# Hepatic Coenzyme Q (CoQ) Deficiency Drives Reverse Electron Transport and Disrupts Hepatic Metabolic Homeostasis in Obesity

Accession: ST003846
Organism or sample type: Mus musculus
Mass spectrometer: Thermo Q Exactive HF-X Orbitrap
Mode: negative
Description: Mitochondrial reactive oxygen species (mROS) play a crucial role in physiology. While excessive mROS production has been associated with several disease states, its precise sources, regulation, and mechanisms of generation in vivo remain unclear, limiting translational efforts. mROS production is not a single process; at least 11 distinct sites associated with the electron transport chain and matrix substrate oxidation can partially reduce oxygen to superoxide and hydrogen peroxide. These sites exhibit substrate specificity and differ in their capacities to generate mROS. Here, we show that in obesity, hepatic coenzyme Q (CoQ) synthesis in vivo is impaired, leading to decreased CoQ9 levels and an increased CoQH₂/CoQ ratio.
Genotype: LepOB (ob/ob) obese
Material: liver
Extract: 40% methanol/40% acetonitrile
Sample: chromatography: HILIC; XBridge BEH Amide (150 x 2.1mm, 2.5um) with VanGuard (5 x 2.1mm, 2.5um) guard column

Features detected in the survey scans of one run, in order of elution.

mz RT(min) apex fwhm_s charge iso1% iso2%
206.989 7.84 2.1e4 14 - - -
199.023 7.84 1.8e4 10 - - -
163.908 7.84 1.6e4 46 - - -
139.001 7.86 6.7e4 8 - - -
428.932 7.86 3.4e4 27 - - -
214.918 7.89 1.3e5 11 - - -
286.974 7.89 8.8e4 44 - - -
218.913 7.89 2.3e4 12 - - -
434.949 7.89 2.1e4 24 - - -
286.917 7.89 1.9e4 24 - - -
416.899 7.89 1.6e4 23 - - -
261.059 7.91 8.1e4 7 - - -
221.004 7.91 5.8e4 10 - - -
343.062 7.91 3.0e4 5 - - -
221.012 7.91 2.8e4 5 - - -
217.030 7.91 2.4e4 7 - - -
242.052 7.91 1.9e4 7 - - -
216.945 7.91 1.8e4 15 - - -
283.041 7.91 1.8e4 5 - - -
510.935 7.91 1.6e4 25 - - -
359.120 7.93 7.5e4 5 - - -
215.033 7.93 5.3e4 8 - - -
201.038 7.93 2.5e4 7 - - -
125.025 7.93 2.0e4 8 - - -
161.046 7.96 2.0e5 23 1 7 -
168.028 7.96 4.7e4 8 - - -
264.926 7.96 2.9e4 44 - - -
342.074 7.96 2.0e4 8 - - -
228.049 7.96 1.8e4 7 - - -
102.056 7.96 1.7e4 19 - - -
261.979 7.96 1.7e4 10 - - -
320.092 7.98 1.4e5 8 - - -
82.030 7.98 8.2e4 7 - - -
250.031 7.98 2.9e4 10 - - -
458.910 7.98 1.6e4 23 - - -
101.061 8.00 1.8e5 25 - - -
270.943 8.00 1.4e5 45 - - -
100.986 8.00 8.2e4 48 - - -
310.935 8.00 7.2e4 43 - - -
280.957 8.00 6.4e4 45 - - -
